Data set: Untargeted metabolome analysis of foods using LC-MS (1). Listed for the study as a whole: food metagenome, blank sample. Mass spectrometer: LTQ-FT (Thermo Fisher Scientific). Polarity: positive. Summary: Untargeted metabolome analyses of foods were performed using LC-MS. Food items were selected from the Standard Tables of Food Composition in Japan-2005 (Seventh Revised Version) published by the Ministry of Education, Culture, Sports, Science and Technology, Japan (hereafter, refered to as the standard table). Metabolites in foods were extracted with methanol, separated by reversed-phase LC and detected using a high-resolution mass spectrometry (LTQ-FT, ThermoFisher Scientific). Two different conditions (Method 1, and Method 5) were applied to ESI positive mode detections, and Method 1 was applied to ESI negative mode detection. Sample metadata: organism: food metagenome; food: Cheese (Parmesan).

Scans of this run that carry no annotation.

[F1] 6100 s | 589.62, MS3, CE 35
277.3192 49
294.0848 18
295.3604 11
305.3881 8
313.3980 8
322.1733 21
323.3961 46
333.3513 12
363.1907 88
417.2883 14
533.4097 100

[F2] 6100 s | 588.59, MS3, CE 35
293.1915 53
294.3017 100
295.0757 7
322.2357 47
323.4797 45
333.4202 25
361.5776 87
362.4450 15
363.3679 39
533.7049 22

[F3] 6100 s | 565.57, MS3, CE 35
165.1446 5
179.0355 10
181.1554 2
193.1223 11
203.5271 7
217.1659 14
225.1887 3
235.0729 27
239.1558 7
245.2465 42
253.2203 100
257.4750 2
263.1583 18
271.0271 4
281.4031 16
547.7747 2

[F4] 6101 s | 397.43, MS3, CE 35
121.0554 10
123.0593 10
134.9918 6
137.0248 14
141.0022 4
147.3345 12
149.0553 3
151.0432 8
161.2237 4
164.8674 4
175.2503 3
189.0427 3
196.7399 7
207.2685 3
211.2106 2
217.2200 27
235.1685 30
253.2647 100
271.1215 19
281.6185 4

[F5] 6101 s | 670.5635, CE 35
355.4045 13
383.3597 25
397.3996 54
425.3872 12
537.6006 6
565.5444 100
652.4748 13
653.2736 29

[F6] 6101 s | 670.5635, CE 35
309.2663 3
314.6902 6
331.1863 4
355.3903 7
383.3411 4
384.4308 3
397.8672 5
399.3313 12
408.9197 4
416.8779 3
421.2805 6
425.4435 7
459.5110 3
472.5687 3
489.3384 3
518.4756 3
522.9612 5
537.4604 3
551.0806 3
553.6664 5
566.4526 16
567.6456 13
611.2352 4
612.6998 3
626.4359 3
641.3257 12
654.1767 24
655.3635 100

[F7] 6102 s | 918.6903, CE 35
352.2019 4
366.3342 10
406.2057 7
463.3111 5
464.4553 10
467.4217 5
490.4637 6
502.7448 4
521.9305 11
539.8120 6
576.5014 39
619.0493 6
629.6392 7
634.5172 5
648.6170 4
664.4671 7
675.6108 4
676.7487 7
738.5879 7
760.2189 6
776.6037 14
785.8703 5
815.1344 6
819.8276 11
856.5738 5
857.8361 4
860.6651 5
900.6102 100

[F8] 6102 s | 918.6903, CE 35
373.1807 5
422.9165 6
427.3713 4
443.2653 15
534.4098 3
546.4151 21
558.5809 13
559.9896 16
576.7698 65
577.5465 11
594.2182 8
625.2336 9
652.7192 3
662.4382 9
663.7082 7
667.9615 12
718.8755 11
756.8041 9
788.0600 16
791.3363 13
795.5414 13
800.1702 9
900.5410 100
901.6354 58
902.5473 6

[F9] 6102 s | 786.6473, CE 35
279.0933 12
355.4115 31
369.4097 13
383.1934 100
384.9049 15
386.4408 13
397.3834 22
398.3578 57
463.6871 10
530.2503 21
549.5484 61
565.6035 71
566.6547 73
567.6008 67
585.4133 14
594.5190 11
597.1761 10
633.6368 16
637.6189 37
642.5157 9
654.6666 18
668.5753 12
695.3875 10
696.3495 14
698.4293 13
728.8229 24
742.8398 13
744.0325 10

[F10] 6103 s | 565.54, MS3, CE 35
163.1847 5
164.7774 3
169.0519 8
174.8594 4
179.0207 7
183.2630 4
193.1860 8
207.3440 6
211.2168 3
217.1645 20
221.0255 7
224.8780 6
225.5505 7
235.2494 24
239.2228 3
245.3363 13
253.2014 100
263.3740 13
271.1660 8
281.2896 22
439.4487 2

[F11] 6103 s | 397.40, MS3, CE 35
112.9105 4
132.8435 2
136.8716 4
147.0697 4
151.1340 16
156.9971 4
160.9599 13
164.9424 10
171.0562 3
179.1392 5
189.0566 6
193.1734 3
217.3790 32
225.2701 2
235.3197 28
252.5675 7
253.1848 100
271.1038 12
374.4267 3

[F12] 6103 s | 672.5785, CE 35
221.0099 7
355.3890 6
356.7932 4
383.3749 8
384.3127 9
398.4214 27
399.3286 25
419.2661 3
425.4124 5
426.5189 12
459.3965 4
523.5782 5
539.2968 3
546.6333 3
551.2271 8
553.4749 3
554.4897 7
565.5383 17
566.5081 49
567.6285 72
584.5952 8
636.7971 7
637.5392 5
640.5095 4
641.5510 16
654.1002 30
655.0734 100
655.7778 5

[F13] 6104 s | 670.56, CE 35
383.4584 27
397.3188 53
425.3484 11
537.5306 6
565.5026 100
651.9922 4
652.6006 8
653.2038 30

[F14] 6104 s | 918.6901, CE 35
371.1699 3
485.8691 6
558.7571 7
576.5069 51
590.6656 4
592.4769 5
594.3469 3
665.9771 4
667.8407 5
738.9163 3
756.7953 3
816.5123 4
818.8355 4
871.8798 4
882.9262 3
886.1412 6
889.7759 4
900.1382 23
900.7726 100
901.7454 3

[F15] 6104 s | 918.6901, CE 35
434.1002 29
463.4200 84
510.1437 33
514.5919 30
576.8937 32
577.5389 33
595.3391 58
627.3854 32
656.5513 54
667.4731 78
668.5399 85
703.7789 31
709.8777 30
739.7156 78
757.3651 33
781.8468 27
783.2218 48
786.5833 40
815.7237 61
823.6879 55
831.6424 42
832.9700 29
843.8000 44
845.3847 47
864.9670 29
872.7302 100
900.9511 67
901.8093 59

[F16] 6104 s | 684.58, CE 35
354.4048 3
355.4081 18
383.4465 32
397.4260 50
425.4221 7
495.2534 3
537.5822 6
565.5753 100
666.8256 5

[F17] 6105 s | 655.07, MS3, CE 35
235.0680 16
251.2160 32
257.4273 8
295.4228 14
308.9766 8
313.3487 17
315.1366 25
463.2642 16
551.4199 100
567.1934 11
578.6935 8
636.8958 25

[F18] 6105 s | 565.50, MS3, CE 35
161.0607 3
163.1872 6
169.1628 8
177.2308 2
179.2852 8
188.7628 10
192.9642 9
217.1957 53
224.9919 7
235.3140 35
245.3210 49
253.1616 100
263.2627 33
271.1988 4
281.2985 35
299.3592 4
313.2149 5
337.5858 3
547.2764 3

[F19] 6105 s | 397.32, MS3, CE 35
123.1277 4
127.1047 6
133.1407 3
137.1726 3
147.0334 5
153.1978 5
161.1924 6
175.1878 3
197.2160 3
217.3055 26
225.1664 4
235.3505 46
253.1149 100
271.0132 24
379.3809 3

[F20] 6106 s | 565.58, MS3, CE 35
175.1839 5
181.5129 3
207.3233 13
211.1695 5
217.1322 3
235.1068 11
239.1436 5
245.2975 10
253.1572 100
263.2429 19
271.5178 8
281.4265 51
298.9191 5
313.1013 11
355.0426 7
421.6523 3
506.5685 4

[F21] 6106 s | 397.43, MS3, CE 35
132.9698 7
135.1569 4
140.8203 4
150.9548 3
161.2030 7
164.8461 3
168.5831 7
178.9259 7
193.1400 8
217.0937 30
235.2990 29
245.1438 3
253.1304 100
271.1806 11
281.3433 5

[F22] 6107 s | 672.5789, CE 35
254.1407 2
315.0201 6
323.3149 3
327.0167 3
357.3663 4
384.1777 16
398.3928 17
402.3132 2
426.1086 2
441.4462 3
467.7663 3
521.1430 4
523.1042 7
528.8723 3
544.3785 2
551.2780 7
565.7805 2
566.5673 16
567.6401 28
589.4472 4
598.5311 6
611.2693 4
623.1352 3
636.5437 6
641.3025 14
653.6827 10
654.5733 15
655.3159 100

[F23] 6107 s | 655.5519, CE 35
351.0422 8
381.4571 7
383.3652 20
384.2914 14
393.4288 13
403.6581 8
407.7744 9
412.3159 8
426.3755 15
435.3480 8
457.0251 9
482.4246 36
483.1765 10
492.5775 8
499.9684 24
507.4854 11
516.1616 8
521.5489 10
533.8540 12
536.1641 20
549.6324 18
551.0258 9
594.3623 12
595.3841 45
600.4100 14
618.2752 13
621.1282 14
637.3587 100

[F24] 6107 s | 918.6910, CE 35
373.2868 2
402.2632 4
455.3929 4
463.1854 2
565.5748 4
567.9504 2
576.6350 60
594.3288 5
617.6732 5
631.5430 5
645.5309 4
663.4222 7
719.7062 6
736.6943 9
752.1425 4
801.4085 6
807.7717 3
831.5816 5
847.7270 5
858.1614 3
858.9487 2
867.4294 5
870.8117 4
875.7852 5
882.2067 7
886.6631 8
900.0001 25
900.6530 100

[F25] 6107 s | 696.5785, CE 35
313.3732 2
381.4347 8
383.3411 24
397.4011 74
409.4442 39
425.3610 14
437.3672 3
439.4160 4
451.4786 17
467.0018 3
479.3963 5
507.5581 3
535.3523 7
563.5330 45
579.7039 5
591.0315 11
591.6317 100
607.5838 3
608.4940 3
631.6395 5
632.6219 2
663.3549 2
664.3939 39
665.4512 28
677.8216 3
678.6329 8
679.3918 38

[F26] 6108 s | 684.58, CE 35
253.2518 3
355.3193 11
383.4056 26
397.3164 51
411.3207 3
425.3964 12
537.4127 8
565.5015 100
666.4736 4

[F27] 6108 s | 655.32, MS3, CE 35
265.5484 9
309.0877 4
445.1884 19
463.4420 10
467.8268 4
507.1003 9
532.9870 4
543.0510 6
549.2254 6
551.2902 100
557.3852 13
567.2680 16
611.1697 8
626.5931 5
636.4921 3

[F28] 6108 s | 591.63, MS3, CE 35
175.1614 13
178.9915 7
189.0633 10
193.0666 3
217.2424 29
235.0402 16
245.2407 7
253.1995 100
257.8010 4
263.2500 10
265.3830 13
271.1938 26
281.1255 13
355.1725 2
375.8176 5
517.6097 3
542.3444 9
573.7028 3

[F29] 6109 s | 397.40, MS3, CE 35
121.1083 5
137.0634 3
139.0523 4
149.0968 12
161.2180 5
165.0474 5
189.2119 2
193.1698 4
207.1786 4
215.0256 5
217.1603 23
224.8687 10
235.2485 14
243.2249 7
253.1872 100
271.0554 23

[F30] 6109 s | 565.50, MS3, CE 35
179.0604 23
193.0039 5
207.3905 2
217.2988 44
221.3748 3
225.2921 11
235.3286 31
245.4931 15
253.1549 100
263.0414 3
270.9423 2
279.4551 3
280.9434 26
491.9700 6
